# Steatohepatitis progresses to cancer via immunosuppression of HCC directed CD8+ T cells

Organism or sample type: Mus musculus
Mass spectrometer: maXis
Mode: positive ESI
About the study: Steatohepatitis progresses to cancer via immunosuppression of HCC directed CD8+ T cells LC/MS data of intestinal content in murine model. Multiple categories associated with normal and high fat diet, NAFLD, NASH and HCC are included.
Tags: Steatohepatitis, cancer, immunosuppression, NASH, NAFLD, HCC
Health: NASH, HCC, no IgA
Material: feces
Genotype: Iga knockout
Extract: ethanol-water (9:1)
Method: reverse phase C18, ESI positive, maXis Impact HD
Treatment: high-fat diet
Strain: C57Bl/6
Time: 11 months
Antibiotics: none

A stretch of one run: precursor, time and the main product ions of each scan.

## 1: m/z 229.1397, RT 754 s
229.1389 999
145.9518 162
148.0916 105
187.1155 76
119.9693 68
213.1187 55
171.0913 52
184.8821 52
186.9801 52

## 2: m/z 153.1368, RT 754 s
153.1374 999
83.0557 58

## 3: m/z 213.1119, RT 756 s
213.1136 999
130.0857 189
195.1272 125
129.0436 82
104.0287 76
173.0865 67
173.1069 38

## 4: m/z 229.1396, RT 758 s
229.1398 999
163.9629 179
187.0764 103
82.9405 100
182.8694 93
181.9713 89
212.2377 89
119.9651 82
148.0853 76
164.9496 76

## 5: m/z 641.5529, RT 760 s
641.5452 999
639.5285 614
235.1331 179
639.4418 133
639.6005 125
481.3604 120
638.5469 115
604.4540 101
152.8626 96
267.1365 91
499.7578 88
292.2986 86
120.0919 83
423.3696 81
631.2381 81
352.3327 79
476.4995 76
639.3660 71
228.1182 69
294.2396 69
638.3775 66
149.1315 64
189.1219 64
421.2776 64
605.4453 64
609.4424 64
157.1163 61
528.4880 61

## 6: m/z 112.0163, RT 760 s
97.0068 999
88.0010 834
100.0087 552
98.0046 461
106.0133 182
107.0112 175
91.0074 121
88.9986 111
108.9978 111
78.9938 108
104.9492 64
101.0108 57

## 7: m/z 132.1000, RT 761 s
86.0932 999
132.1002 589
121.9637 215
115.9622 129
111.0147 52
121.0209 50
109.9712 38
123.9532 30

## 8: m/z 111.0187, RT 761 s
97.0082 999
100.0100 390
107.0083 390
106.0127 333
88.0007 276
88.9983 260
92.0005 182
109.0162 166
96.9729 161
98.0036 156
92.9434 125
111.0181 125

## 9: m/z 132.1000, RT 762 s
132.1002 999
86.0928 755
121.9639 165
111.0173 87
86.0671 34
114.0538 34
120.0234 32

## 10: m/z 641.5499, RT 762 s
641.5455 999
639.5268 719
603.4130 168
638.5333 119
638.5087 93
638.6182 84
639.3747 84
521.5316 79
638.3974 79
279.2136 75
300.3234 75
623.5826 75
639.3170 75
309.2906 72
473.2271 72
453.1924 70
216.7865 68
155.1101 65
277.1060 65
423.2087 65
639.4465 65
191.0068 63
325.3153 61
504.4946 61
637.9411 61
254.1949 58
300.0532 58
617.4152 58

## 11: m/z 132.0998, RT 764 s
132.0995 999
86.0939 490
121.9637 240
97.0112 107
126.9646 71
111.0151 68
120.0244 53
98.0062 51
85.8758 42
101.0026 42
121.9043 39
112.0179 34
110.0136 33
74.9347 20
113.0327 17

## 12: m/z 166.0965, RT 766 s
166.0958 999
124.0840 378
148.0896 158
125.0736 122
83.0564 96
109.0685 65
120.0769 62
